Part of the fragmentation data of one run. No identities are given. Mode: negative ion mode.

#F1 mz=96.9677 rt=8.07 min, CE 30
mass/charge: 78.9572; 96.9678
Intensity: 1000; 180

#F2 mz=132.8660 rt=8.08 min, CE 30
mass/charge: 132.8660; 107.0345; 92.0236; 115.0019; 71.0120
Intensity: 1000; 369; 68; 37; 22

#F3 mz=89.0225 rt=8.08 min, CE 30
mass/charge: 89.0226; 60.9913
Intensity: 1000; 631

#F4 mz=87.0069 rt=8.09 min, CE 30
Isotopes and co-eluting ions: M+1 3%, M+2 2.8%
mass/charge: 87.0069; 69.6432; 59.0119; 53.3664; 79.5370
Intensity: 1000; 94; 33; 21; 17

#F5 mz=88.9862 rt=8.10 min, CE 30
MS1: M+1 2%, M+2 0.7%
mass/charge: 60.9913; 88.9862; 71.0121
Intensity: 1000; 615; 56

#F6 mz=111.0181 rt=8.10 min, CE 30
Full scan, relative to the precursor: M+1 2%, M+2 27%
mass/charge: 111.0181; 70.0278; 67.0283; 67.0171; 68.0123; 68.0237
Intensity: 1000; 14; 12; 10; 9; 8

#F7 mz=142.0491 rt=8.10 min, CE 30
mass/charge: 142.0491; 99.0432; 114.0540; 55.9670
Intensity: 1000; 70; 45; 37

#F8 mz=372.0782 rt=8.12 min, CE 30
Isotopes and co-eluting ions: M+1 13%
mass/charge: 88.9862; 60.9914; 128.0333; 151.0242; 283.0668
Intensity: 1000; 85; 80; 57; 48

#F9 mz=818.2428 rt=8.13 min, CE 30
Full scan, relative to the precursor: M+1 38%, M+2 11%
mass/charge: 267.0725; 282.0833; 150.0403; 135.0293; 268.0755
Intensity: 1000; 439; 183; 168; 70

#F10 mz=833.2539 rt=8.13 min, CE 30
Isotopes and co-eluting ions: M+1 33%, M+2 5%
mass/charge: 282.0832; 267.0724; 150.0403; 283.0674; 135.0293
Intensity: 1000; 403; 355; 79; 70

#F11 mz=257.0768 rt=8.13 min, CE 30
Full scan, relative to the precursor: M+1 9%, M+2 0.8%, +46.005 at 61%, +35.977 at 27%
mass/charge: 257.0767; 167.0445; 124.0386; 125.0338; 214.0704; 96.0436; 142.0488; 168.0486; 80.0487; 184.0596; 154.0492; 132.0283; 122.0592
Intensity: 1000; 534; 531; 372; 124; 51; 47; 43; 42; 30; 27; 26; 25

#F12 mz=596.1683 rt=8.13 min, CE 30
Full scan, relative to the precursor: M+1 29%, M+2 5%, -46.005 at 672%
mass/charge: 78.9572; 96.9678; 328.0439; 150.0400; 267.0723; 134.0451; 282.0826; 306.0781; 348.2647; 446.2337; 91.0406
Intensity: 1000; 612; 610; 480; 351; 306; 251; 182; 162; 149; 133

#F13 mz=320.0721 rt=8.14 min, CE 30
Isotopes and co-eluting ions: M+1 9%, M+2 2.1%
mass/charge: 61.9866; 195.0047; 282.0834; 150.0403; 125.0339
Intensity: 1000; 95; 81; 78; 42

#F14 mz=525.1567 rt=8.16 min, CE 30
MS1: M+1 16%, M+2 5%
mass/charge: 267.0724; 135.0294; 78.9572; 268.0755
Intensity: 1000; 366; 99; 85

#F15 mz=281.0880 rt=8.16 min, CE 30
mass/charge: 150.0403; 281.0878; 135.0293; 133.0136
Intensity: 1000; 180; 92; 53

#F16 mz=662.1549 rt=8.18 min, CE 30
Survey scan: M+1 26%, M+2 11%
mass/charge: 78.9572; 662.1548; 389.0597; 357.0878; 309.0936; 96.9678; 275.1061; 128.0334; 564.1775; 277.1210; 254.0765; 125.0337; 644.1460; 355.0710; 146.0805; 390.0617; 143.0444
Intensity: 1000; 994; 552; 340; 280; 212; 170; 94; 90; 65; 57; 53; 48; 46; 46; 42; 42

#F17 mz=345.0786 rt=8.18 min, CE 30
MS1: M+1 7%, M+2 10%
mass/charge: 61.9866; 210.9998; 78.9572; 310.1144; 96.9676; 267.0993; 134.0452; 128.0334
Intensity: 1000; 260; 206; 86; 78; 54; 50; 48

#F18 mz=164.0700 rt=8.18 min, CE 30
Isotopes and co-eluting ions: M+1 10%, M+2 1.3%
mass/charge: 147.0433; 164.0700; 72.0073; 148.0468
Intensity: 1000; 766; 286; 78

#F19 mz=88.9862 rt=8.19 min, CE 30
mass/charge: 60.9913; 88.9862; 71.0121; 87.0069; 59.0121; 72.9910
Intensity: 1000; 576; 265; 204; 154; 42

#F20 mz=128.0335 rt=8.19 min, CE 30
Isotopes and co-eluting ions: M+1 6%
mass/charge: 128.0335; 85.0277; 101.0226; 82.0280
Intensity: 1000; 199; 45; 29

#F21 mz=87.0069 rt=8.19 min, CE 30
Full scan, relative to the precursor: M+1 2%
mass/charge: 87.0069; 68.5150; 59.0120; 74.2775; 63.4542; 58.3231; 66.7561
Intensity: 1000; 147; 38; 19; 18; 18; 18

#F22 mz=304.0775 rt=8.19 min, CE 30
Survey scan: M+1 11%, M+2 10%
mass/charge: 61.9866; 78.9571
Intensity: 1000; 65

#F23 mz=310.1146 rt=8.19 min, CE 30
mass/charge: 178.0717; 310.1145; 220.0052; 282.0059; 263.9954; 127.9422; 238.0158; 171.9323; 179.0754; 133.0138; 221.0083
Intensity: 1000; 822; 520; 294; 193; 86; 85; 64; 57; 50; 47

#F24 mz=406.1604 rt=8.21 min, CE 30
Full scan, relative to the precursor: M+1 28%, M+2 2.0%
mass/charge: 164.0700; 147.0434; 96.9678; 165.0736; 78.9572; 143.0444; 160.0057
Intensity: 1000; 158; 146; 72; 55; 47; 46

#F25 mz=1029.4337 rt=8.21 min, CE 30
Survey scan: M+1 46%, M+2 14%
mass/charge: 738.3394; 355.1974; 739.3415; 1029.4340; 88.0386; 142.0491; 85.0389; 83.0120; 187.1072; 356.2010; 82.0408; 266.1500
Intensity: 1000; 421; 214; 194; 162; 145; 96; 80; 51; 42; 40; 40

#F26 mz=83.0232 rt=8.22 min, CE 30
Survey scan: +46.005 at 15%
mass/charge: 83.0232; 66.9574; 69.4624
Intensity: 1000; 42; 12

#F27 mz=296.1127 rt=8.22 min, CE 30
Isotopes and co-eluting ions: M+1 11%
mass/charge: 164.0698; 206.0808; 144.0800; 101.0226; 147.0434; 165.0733; 149.0590; 174.0909
Intensity: 1000; 286; 177; 162; 132; 71; 57; 42

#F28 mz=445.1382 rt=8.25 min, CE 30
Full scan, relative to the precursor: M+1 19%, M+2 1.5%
mass/charge: 306.0754; 143.0444; 272.0877; 128.0335; 254.0771; 210.0869; 179.0444; 445.1385; 160.0056; 288.0650; 74.0229; 177.0323; 307.0780; 146.0440; 99.0544; 86.0229; 185.0553; 138.0541; 273.0905; 153.0650; 145.0600; 197.0554; 304.0605; 167.0446; 166.0969; 96.9679
Intensity: 1000; 796; 561; 560; 387; 271; 252; 198; 190; 154; 129; 98; 94; 90; 76; 66; 55; 54; 49; 49; 48; 47; 46; 45; 44; 42

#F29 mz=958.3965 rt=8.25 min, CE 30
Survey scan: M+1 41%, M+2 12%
mass/charge: 667.3022; 284.1605; 668.3051; 116.0699; 142.0491; 167.0809; 83.0120
Intensity: 1000; 215; 193; 152; 125; 83; 72

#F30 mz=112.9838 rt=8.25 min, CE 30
mass/charge: 68.9939; 96.0072; 86.0229; 69.0328; 68.0255; 85.0277; 112.9836; 71.0118; 72.0072; 72.9911
Intensity: 1000; 231; 207; 193; 121; 115; 62; 60; 58; 51

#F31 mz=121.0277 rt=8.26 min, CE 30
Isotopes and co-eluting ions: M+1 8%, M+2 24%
mass/charge: 121.0277; 94.0280; 82.0154; 79.0282; 66.0331; 93.0327; 108.0197
Intensity: 1000; 169; 15; 13; 12; 11; 11

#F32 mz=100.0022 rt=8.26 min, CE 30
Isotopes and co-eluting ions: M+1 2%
mass/charge: 72.9913; 100.0021; 57.0329; 73.0277; 59.0121
Intensity: 1000; 844; 271; 142; 54

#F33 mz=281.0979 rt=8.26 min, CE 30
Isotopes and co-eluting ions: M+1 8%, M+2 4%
mass/charge: 150.0403; 61.9866; 133.0138
Intensity: 1000; 688; 51

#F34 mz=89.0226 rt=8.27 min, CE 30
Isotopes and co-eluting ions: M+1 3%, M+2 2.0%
mass/charge: 89.0226; 60.9914; 71.0121; 87.0069; 59.0122
Intensity: 1000; 77; 34; 23; 9

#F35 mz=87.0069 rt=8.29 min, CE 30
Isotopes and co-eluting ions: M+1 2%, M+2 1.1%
mass/charge: 87.0069; 59.0119; 70.4233; 54.5230
Intensity: 1000; 134; 24; 21

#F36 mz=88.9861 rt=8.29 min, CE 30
mass/charge: 60.9913; 88.9861; 71.0119; 59.0120; 87.0070
Intensity: 1000; 648; 470; 466; 388

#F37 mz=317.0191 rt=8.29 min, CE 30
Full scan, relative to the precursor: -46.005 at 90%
mass/charge: 272.0213; 270.0060; 271.0132; 129.9214; 304.0116; 303.0149; 269.0090; 301.9957; 242.0110; 68.0991; 241.0030; 103.9185; 99.9237; 96.9676; 116.9264; 148.9395
Intensity: 1000; 738; 597; 384; 285; 156; 117; 83; 71; 69; 60; 52; 51; 49; 45; 44

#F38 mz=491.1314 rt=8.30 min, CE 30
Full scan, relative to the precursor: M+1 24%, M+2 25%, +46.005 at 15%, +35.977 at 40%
mass/charge: 272.0213; 270.0059; 304.0113; 271.0123; 78.9572; 273.0246; 372.0341; 346.0533; 96.9678; 242.0104; 129.9212; 301.9956; 143.0443; 306.0760
Intensity: 1000; 497; 391; 135; 118; 93; 71; 61; 57; 51; 50; 49; 48; 40

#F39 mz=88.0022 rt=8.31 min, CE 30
mass/charge: 60.9913; 71.0119; 88.0021; 59.0119
Intensity: 1000; 576; 560; 391

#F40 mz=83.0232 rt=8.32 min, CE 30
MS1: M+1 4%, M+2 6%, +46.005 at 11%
mass/charge: 83.0232; 66.9576; 67.9997
Intensity: 1000; 21; 6

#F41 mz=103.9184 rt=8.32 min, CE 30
mass/charge: 103.9184; 72.9913; 75.0069; 87.9235; 59.0121; 74.0229
Intensity: 1000; 82; 66; 29; 22; 18

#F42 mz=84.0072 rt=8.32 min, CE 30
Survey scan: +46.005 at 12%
mass/charge: 84.0072; 57.9916; 68.9543; 57.0328
Intensity: 1000; 982; 462; 261

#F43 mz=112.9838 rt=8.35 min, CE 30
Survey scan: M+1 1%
mass/charge: 68.9939; 85.0277; 96.0072; 69.0329; 86.0229; 71.0231; 72.0072; 112.9837
Intensity: 1000; 122; 121; 117; 97; 56; 47; 43

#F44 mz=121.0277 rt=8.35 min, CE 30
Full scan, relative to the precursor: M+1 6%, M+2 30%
mass/charge: 121.0276; 94.0280; 79.0283; 108.0199; 93.0327; 82.0154; 66.0330; 67.0283; 65.9967
Intensity: 1000; 168; 15; 11; 10; 10; 9; 8; 8

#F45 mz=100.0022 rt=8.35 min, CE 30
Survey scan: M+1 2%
mass/charge: 100.0022; 72.9913; 57.0329; 73.0278; 67.8942; 67.8901; 59.0121
Intensity: 1000; 899; 372; 153; 132; 125; 45

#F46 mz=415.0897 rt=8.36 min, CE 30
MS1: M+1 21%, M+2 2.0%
mass/charge: 96.9678; 78.9572; 203.0810; 138.9783; 82.9523; 353.0898; 415.0894
Intensity: 1000; 316; 172; 131; 122; 65; 58

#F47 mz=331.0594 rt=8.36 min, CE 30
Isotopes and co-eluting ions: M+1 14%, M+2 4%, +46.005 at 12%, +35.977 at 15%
mass/charge: 57.9740
Intensity: 1000

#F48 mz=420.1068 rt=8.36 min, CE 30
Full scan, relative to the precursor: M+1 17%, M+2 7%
mass/charge: 128.0334; 143.0444; 125.0337; 272.0875; 254.0771; 210.0876; 160.0055; 420.1047; 89.0227; 145.0600; 59.0121; 179.0452; 146.0442; 61.9866; 74.0229; 104.9996; 147.0101; 146.9367; 153.0650; 99.0545; 288.0647; 103.9182; 306.0751; 131.0329; 86.0227; 291.0650; 99.9239; 78.9571
Intensity: 1000; 808; 557; 470; 429; 334; 297; 263; 251; 233; 217; 168; 164; 164; 159; 147; 110; 104; 103; 103; 99; 99; 98; 97; 91; 87; 85; 55

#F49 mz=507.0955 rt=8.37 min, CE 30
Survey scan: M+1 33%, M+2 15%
mass/charge: 461.0895; 259.0159; 329.7860; 303.0062; 462.0933; 99.9240; 275.0117; 213.0108; 405.8013; 146.9367; 403.7839; 330.0180; 78.9571; 199.8494; 190.9262; 173.9250; 306.0757; 128.0337
Intensity: 1000; 251; 198; 179; 167; 145; 140; 140; 127; 123; 101; 60; 52; 50; 47; 46; 44; 42

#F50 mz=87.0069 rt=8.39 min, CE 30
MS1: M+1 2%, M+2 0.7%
mass/charge: 87.0069; 59.0120; 60.0190; 74.9708
Intensity: 1000; 34; 20; 18

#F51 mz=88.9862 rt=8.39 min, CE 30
mass/charge: 60.9914; 71.0119; 59.0122; 87.0072; 88.9861; 69.0403
Intensity: 1000; 914; 789; 719; 678; 432

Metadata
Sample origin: Homo sapiens
Treatment: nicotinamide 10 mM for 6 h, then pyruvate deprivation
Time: 72 h pyruvate deprivation
Method: negative mode, HSS T3 reversed phase
Strain: RKO
Genotype: SIRT3 knockdown (shSIRT3)
Material: colorectal cancer cells
Study: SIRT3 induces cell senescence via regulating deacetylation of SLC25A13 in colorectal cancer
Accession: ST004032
